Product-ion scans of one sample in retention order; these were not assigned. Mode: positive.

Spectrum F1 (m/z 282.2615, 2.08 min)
       M/Z Relative %
   264.258        100
   265.246         23

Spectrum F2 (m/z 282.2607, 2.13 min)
       M/Z Relative %
   264.256        100
   265.252         24

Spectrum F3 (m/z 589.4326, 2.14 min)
       M/Z Relative %
   326.178        100
   327.181         18
   328.175         42
   329.180          5

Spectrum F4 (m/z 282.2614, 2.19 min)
       M/Z Relative %
   264.256        100
   265.259         18

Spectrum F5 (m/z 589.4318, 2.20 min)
       M/Z Relative %
   326.177        100
   327.181         17
   328.175         35

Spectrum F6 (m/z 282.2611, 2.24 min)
       M/Z Relative %
   264.255        100
   265.254         23

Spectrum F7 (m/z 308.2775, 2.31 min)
       M/Z Relative %
   290.270        100
   291.272         23

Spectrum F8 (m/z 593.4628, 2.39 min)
       M/Z Relative %
   266.272         11
   298.145          6
   300.160          6
   328.193        100
   329.196         17
   330.194         36

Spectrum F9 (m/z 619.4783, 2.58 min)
       M/Z Relative %
   354.210        100
   355.213         13
   356.206         33
   357.207          5

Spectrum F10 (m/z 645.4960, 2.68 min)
       M/Z Relative %
   354.211        100
   355.212         22
   356.210         33
   357.210         10

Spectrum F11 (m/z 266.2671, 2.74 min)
       M/Z Relative %
   264.255        100

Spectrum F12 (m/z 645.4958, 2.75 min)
       M/Z Relative %
   354.209        100
   355.211         18
   356.209         32
   357.209          5

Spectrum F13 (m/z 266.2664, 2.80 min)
       M/Z Relative %
   264.256        100

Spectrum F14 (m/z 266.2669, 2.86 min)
       M/Z Relative %
   264.256        100

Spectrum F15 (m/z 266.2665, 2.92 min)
       M/Z Relative %
   264.256        100

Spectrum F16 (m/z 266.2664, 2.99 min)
       M/Z Relative %
   264.257        100

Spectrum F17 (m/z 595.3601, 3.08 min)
       M/Z Relative %
   301.125         54
   318.229        100
   319.228         26
   509.268         26

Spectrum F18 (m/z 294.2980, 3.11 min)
       M/Z Relative %
   292.286        100

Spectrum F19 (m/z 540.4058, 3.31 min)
       M/Z Relative %
   283.249         56
   284.251         11
   300.275          5
   340.306        100
   341.312         27
   366.322         11
   538.284          8

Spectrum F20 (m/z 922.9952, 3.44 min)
       M/Z Relative %
   565.958         32
   677.977         63
   789.990        100

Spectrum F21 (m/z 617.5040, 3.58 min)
       M/Z Relative %
   320.243        100
   321.241         23

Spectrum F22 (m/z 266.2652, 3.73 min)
       M/Z Relative %
   264.255        100

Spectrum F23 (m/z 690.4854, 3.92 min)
       M/Z Relative %
   282.265          4
   313.258          7
   547.464          6
   548.468          4
   549.479        100
   550.482         41
   551.495         55
   552.503         11

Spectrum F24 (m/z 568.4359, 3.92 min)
       M/Z Relative %
   311.285         56
   312.289         15
   328.306          5
   368.339        100
   369.345         25
   370.346          7
   394.358          7
   395.354          5

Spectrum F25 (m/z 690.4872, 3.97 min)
       M/Z Relative %
   280.253          6
   282.267          5
   549.480        100
   550.483         47
   551.495         29
   552.498          6

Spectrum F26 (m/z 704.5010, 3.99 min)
       M/Z Relative %
   294.265          7
   325.261          7
   561.480         77
   562.481         37
   563.491        100
   564.497         55
   701.093          7
   701.425         34
   701.935         37
   702.436         18

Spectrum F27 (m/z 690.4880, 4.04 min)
       M/Z Relative %
   280.251          6
   549.479        100
   550.482         44
   551.489         16

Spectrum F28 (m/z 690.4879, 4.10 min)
       M/Z Relative %
   549.480        100
   550.482         37
   551.490         12

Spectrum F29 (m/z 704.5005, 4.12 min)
       M/Z Relative %
   294.268          7
   561.480         77
   562.483         32
   563.494        100
   564.498         53
   565.496          8
   701.423         12
   701.932          7

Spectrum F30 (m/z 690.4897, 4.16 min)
       M/Z Relative %
   549.479        100
   550.482         41
   551.489         13

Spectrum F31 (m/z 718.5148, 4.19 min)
       M/Z Relative %
   265.237          4
   339.274          4
   549.481         19
   550.478          5
   575.493        100
   576.496         45
   577.507         45
   578.511         18
   715.092          6
   715.427          5

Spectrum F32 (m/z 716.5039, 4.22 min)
       M/Z Relative %
   280.250          5
   308.279          4
   549.476          6
   572.464          5
   573.475          4
   575.495        100
   576.496         48
   577.510         32
   578.517          8
   714.427          6

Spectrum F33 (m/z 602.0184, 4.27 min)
       M/Z Relative %
   602.028        100
   602.359         92

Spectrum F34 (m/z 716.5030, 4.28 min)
       M/Z Relative %
   280.249          4
   549.476          4
   550.481          4
   575.495        100
   576.500         44
   577.507         25
   578.511          5
   713.485          4

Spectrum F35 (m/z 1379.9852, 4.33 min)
       M/Z Relative %
   549.479        100
   550.481         32
   551.489         10
   690.502         27
   691.505         14
   692.510          5

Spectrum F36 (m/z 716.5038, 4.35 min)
       M/Z Relative %
   280.249          6
   575.495        100
   576.497         41
   577.506         20
   578.517          4

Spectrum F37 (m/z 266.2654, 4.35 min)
       M/Z Relative %
   264.255        100

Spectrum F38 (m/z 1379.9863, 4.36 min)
       M/Z Relative %
   549.479        100
   550.481         37
   551.489         10
   690.501         28
   691.505         12

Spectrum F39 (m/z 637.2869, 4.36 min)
       M/Z Relative %
   337.011         44
   338.013          5
   393.074         29
   394.071          5
   525.168         23
   526.178          7
   581.233        100
   582.239         30
   583.242          6

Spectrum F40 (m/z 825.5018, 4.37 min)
       M/Z Relative %
   311.276        100

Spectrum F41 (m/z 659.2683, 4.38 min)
       M/Z Relative %
   267.107         24
   311.284         17
   656.060         27
   656.389         50
   656.730         32
   657.358        100

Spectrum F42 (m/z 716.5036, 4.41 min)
       M/Z Relative %
   280.250          5
   575.495        100
   576.497         49
   577.503         17

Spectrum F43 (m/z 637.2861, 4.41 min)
       M/Z Relative %
   337.011         45
   338.016          6
   393.074         28
   469.105          7
   525.170         26
   526.173          8
   581.233        100
   582.237         33
   583.242          5
   637.293         36

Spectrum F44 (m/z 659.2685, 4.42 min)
       M/Z Relative %
   311.283         60
   523.466         44
   656.054         71
   656.725         61
   657.378        100

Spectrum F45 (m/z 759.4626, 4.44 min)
       M/Z Relative %
   311.279        100
   757.480         54

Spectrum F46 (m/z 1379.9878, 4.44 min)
       M/Z Relative %
   549.478        100
   550.481         35
   551.488         11
   690.502         28
   691.501         12
   692.506          4

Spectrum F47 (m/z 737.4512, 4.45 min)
       M/Z Relative %
   311.286         49
   312.284         25
   562.475         28
   563.492        100
   575.498         38
   597.474         64
   598.486         25
   695.452         61
   734.466         77
   735.485         33

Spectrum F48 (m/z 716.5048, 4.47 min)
       M/Z Relative %
   280.250          5
   575.495        100
   576.497         43
   577.504         15

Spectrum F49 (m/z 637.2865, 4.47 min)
       M/Z Relative %
   337.013         47
   338.017          6
   393.073         32
   394.078          8
   469.105          8
   525.168         32
   526.176         11
   581.235        100
   582.237         35
   583.237          8

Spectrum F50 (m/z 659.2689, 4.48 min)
       M/Z Relative %
   656.387         79
   656.735         41
   657.362        100

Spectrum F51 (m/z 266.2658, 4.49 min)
       M/Z Relative %
   264.257        100

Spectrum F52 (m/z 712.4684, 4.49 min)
       M/Z Relative %
   549.473         13
   550.478          8
   571.461         11
   572.460          6
   575.495        100
   576.497         21
   669.440         11
   709.419          5
   709.748          7
   710.094          5

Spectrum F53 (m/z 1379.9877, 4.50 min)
       M/Z Relative %
   549.477        100
   550.480         37
   551.489          9
   690.501         28
   691.505         12

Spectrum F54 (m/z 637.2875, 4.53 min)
       M/Z Relative %
   337.011         37
   338.015          4
   393.073         24
   469.106          6
   525.170         24
   526.175          6
   581.235        100
   582.237         27
   583.240          4

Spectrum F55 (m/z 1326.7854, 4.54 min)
       M/Z Relative %
   549.478        100
   550.481         38
   551.490         10
   690.502         19
   691.506          7

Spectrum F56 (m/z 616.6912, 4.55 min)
       M/Z Relative %
   311.282         69
   613.328        100
   614.347         41

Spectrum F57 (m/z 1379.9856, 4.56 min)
       M/Z Relative %
   549.478        100
   550.481         40
   551.487         10
   690.499         28
   691.504         14

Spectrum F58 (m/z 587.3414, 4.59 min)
       M/Z Relative %
   311.283        100

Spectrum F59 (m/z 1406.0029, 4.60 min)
       M/Z Relative %
   549.478         95
   550.482         39
   575.495        100
   576.498         50
   577.504         11
   690.501         28
   691.504         12
   712.484         13
   716.518         39
   717.519         11

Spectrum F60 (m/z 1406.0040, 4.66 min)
       M/Z Relative %
   549.479         92
   550.482         35
   551.488         10
   575.495        100
   576.499         40
   577.505         10
   690.502         24
   691.508          9
   716.518         27
   717.521         12

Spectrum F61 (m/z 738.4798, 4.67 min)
       M/Z Relative %
   311.285         39
   563.494         37
   575.493         47
   576.500         26
   597.480         74
   598.477         31
   695.457         50
   696.469         37
   735.487         30
   738.483        100

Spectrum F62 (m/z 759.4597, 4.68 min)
       M/Z Relative %
   311.287        100
   312.283         73

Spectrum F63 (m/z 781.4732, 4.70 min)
       M/Z Relative %
   311.281        100
   312.287         27
   777.442         19

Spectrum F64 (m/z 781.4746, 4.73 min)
       M/Z Relative %
   311.281        100
   779.493         42

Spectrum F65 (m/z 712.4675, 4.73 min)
       M/Z Relative %
   280.252          5
   549.480          6
   550.480          5
   571.460          9
   572.467          5
   575.496        100
   576.499         21
   669.444          8

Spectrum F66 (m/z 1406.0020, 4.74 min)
       M/Z Relative %
   549.479         87
   550.482         34
   551.491          9
   575.495        100
   576.499         39
   577.503         13
   690.503         23
   691.505         11
   716.518         31
   717.523         11

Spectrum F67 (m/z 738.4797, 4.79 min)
       M/Z Relative %
   163.993         25
   311.276         18
   575.495         45
   576.499         25
   597.477         80
   598.478         23
   695.455         61
   696.463         20
   736.407         15
   738.477        100

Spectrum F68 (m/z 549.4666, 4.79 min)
       M/Z Relative %
   377.180         38
   434.243         19
   437.203         47
   489.307        100
   490.305         19
   546.368         34
   547.365         32

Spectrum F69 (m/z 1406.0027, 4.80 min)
       M/Z Relative %
   549.479         86
   550.480         33
   551.491         10
   575.496        100
   576.498         36
   577.503         12
   690.501         25
   691.507          8
   716.518         27
   717.520         10

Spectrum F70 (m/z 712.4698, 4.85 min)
       M/Z Relative %
   163.992          4
   549.480          8
   550.481          4
   571.459         13
   572.467          6
   575.495        100
   576.499         17
   669.441         11
   670.442          5

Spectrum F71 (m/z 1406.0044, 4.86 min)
       M/Z Relative %
   549.479         91
   550.481         31
   551.491         10
   575.496        100
   576.498         36
   577.506         10
   690.502         26
   691.504         10
   716.518         29
   717.522         12

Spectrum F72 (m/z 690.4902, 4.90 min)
       M/Z Relative %
   549.481        100
   550.483         38
   551.491         10

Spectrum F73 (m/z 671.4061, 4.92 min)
       M/Z Relative %
   311.283        100

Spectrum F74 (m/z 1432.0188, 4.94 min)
       M/Z Relative %
   549.479          5
   575.496        100
   576.499         44
   577.504         13
   712.485          8
   716.519         33
   717.520         14
   718.531          5
   738.501          9
   739.508          5

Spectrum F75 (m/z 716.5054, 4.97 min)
       M/Z Relative %
   280.251          5
   575.497        100
   576.500         44
   577.504         13

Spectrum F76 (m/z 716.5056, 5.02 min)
       M/Z Relative %
   575.496        100
   576.499         40
   577.503         12

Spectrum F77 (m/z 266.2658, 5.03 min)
       M/Z Relative %
   264.255        100

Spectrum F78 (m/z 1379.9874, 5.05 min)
       M/Z Relative %
   549.478        100
   550.481         39
   551.488         13
   690.501         31
   691.506         12
   692.506          4

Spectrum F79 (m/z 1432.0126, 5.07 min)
       M/Z Relative %
   575.496        100
   576.497         35
   577.505         10
   712.483          6
   716.520         28
   717.523         16
   718.524          5
   738.497          7

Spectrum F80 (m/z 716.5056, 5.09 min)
       M/Z Relative %
   575.496        100
   576.499         40
   577.504         12

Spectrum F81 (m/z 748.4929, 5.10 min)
       M/Z Relative %
   208.157         10
   311.251         24
   380.171         20
   493.379         19
   573.478        100
   574.484         48
   575.491         26
   607.486         15
   745.447         10
   748.491         11

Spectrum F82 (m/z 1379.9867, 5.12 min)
       M/Z Relative %
   549.478        100
   550.481         33
   551.491         14
   552.491          4
   690.500         22
   691.505         11

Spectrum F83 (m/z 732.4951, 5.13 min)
       M/Z Relative %
   280.247          7
   311.256          5
   573.478        100
   574.482         56
   575.481         10
   730.455          8

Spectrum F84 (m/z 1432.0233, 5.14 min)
       M/Z Relative %
   549.477          5
   575.495        100
   576.498         38
   577.507         10
   712.485          8
   716.517         30
   717.522         17
   718.527          5
   738.501          8

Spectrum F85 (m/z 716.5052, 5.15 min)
       M/Z Relative %
   575.497        100
   576.499         43
   577.504         14

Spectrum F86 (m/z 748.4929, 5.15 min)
       M/Z Relative %
   311.246         10
   380.171          9
   493.378         27
   494.381          9
   573.479        100
   574.480         44
   575.487         16
   589.475         11
   590.471          9
   608.489          9

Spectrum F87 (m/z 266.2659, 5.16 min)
       M/Z Relative %
   264.255        100

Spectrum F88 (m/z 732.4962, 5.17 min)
       M/Z Relative %
   280.251          6
   573.480        100
   574.482         45
   575.486         11
   730.443          5

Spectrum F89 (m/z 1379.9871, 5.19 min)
       M/Z Relative %
   549.478        100
   550.481         33
   551.486         12
   690.502         25
   691.504         11
   692.511          5

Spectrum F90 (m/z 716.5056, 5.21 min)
       M/Z Relative %
   280.251          4
   575.496        100
   576.499         42
   577.505         16

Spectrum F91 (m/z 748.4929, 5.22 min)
       M/Z Relative %
   280.249         12
   311.250         10
   493.379         23
   494.385         11
   573.479        100
   574.484         46
   575.490         16
   589.474         10
   607.487          8
   745.453         14

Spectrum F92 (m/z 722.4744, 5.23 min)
       M/Z Relative %
   313.261         20
   352.140         19
   547.463        100
   548.467         37
   549.475         23
   576.498         29
   577.504         55
   578.511         49
   579.513         12
   581.473         13

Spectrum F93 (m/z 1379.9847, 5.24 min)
       M/Z Relative %
   549.478        100
   550.483         39
   551.490         18
   552.491          4
   690.500         28
   691.506         10
   692.516          4

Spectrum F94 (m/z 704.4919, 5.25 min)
       M/Z Relative %
   278.231          5
   547.463        100
   548.467         21
   549.461          5
   563.494         14
   564.492          6
   701.403          4

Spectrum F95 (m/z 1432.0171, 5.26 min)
       M/Z Relative %
   547.465          7
   575.495        100
   576.499         39
   577.506         12
   712.485          8
   716.519         31
   717.522         15
   738.500          7

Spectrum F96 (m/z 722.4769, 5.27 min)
       M/Z Relative %
   313.260         17
   352.141          8
   547.465        100
   548.466         36
   549.475         17
   576.497         14
   577.506         25
   578.512         32
   579.515          9
   581.472          9

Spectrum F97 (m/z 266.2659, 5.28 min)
       M/Z Relative %
   264.257        100

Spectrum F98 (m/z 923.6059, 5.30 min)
       M/Z Relative %
   311.282          4
   677.978          5
   789.988          8
   921.261          8
   921.584         15
   922.009        100

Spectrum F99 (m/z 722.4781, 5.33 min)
       M/Z Relative %
   313.264         11
   467.362         17
   547.463        100
   548.466         40
   549.473         15
   563.457          9
   576.499         12
   577.508         27
   578.511         29
   579.516          8

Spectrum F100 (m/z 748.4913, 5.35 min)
       M/Z Relative %
   352.141         15
   493.377         16
   573.479        100
   574.482         46
   575.492         19
   589.475         12
   607.480         12
   616.391          8
   745.449          8
   745.956         10

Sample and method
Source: Pseudomonas fluorescens
Mass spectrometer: Bruker micrOTOF II
Method: Bruker micrOTOF II LC-MS/MS
Setting: wheat rhizosphere
Project: Large Pseudomonas UK Collection
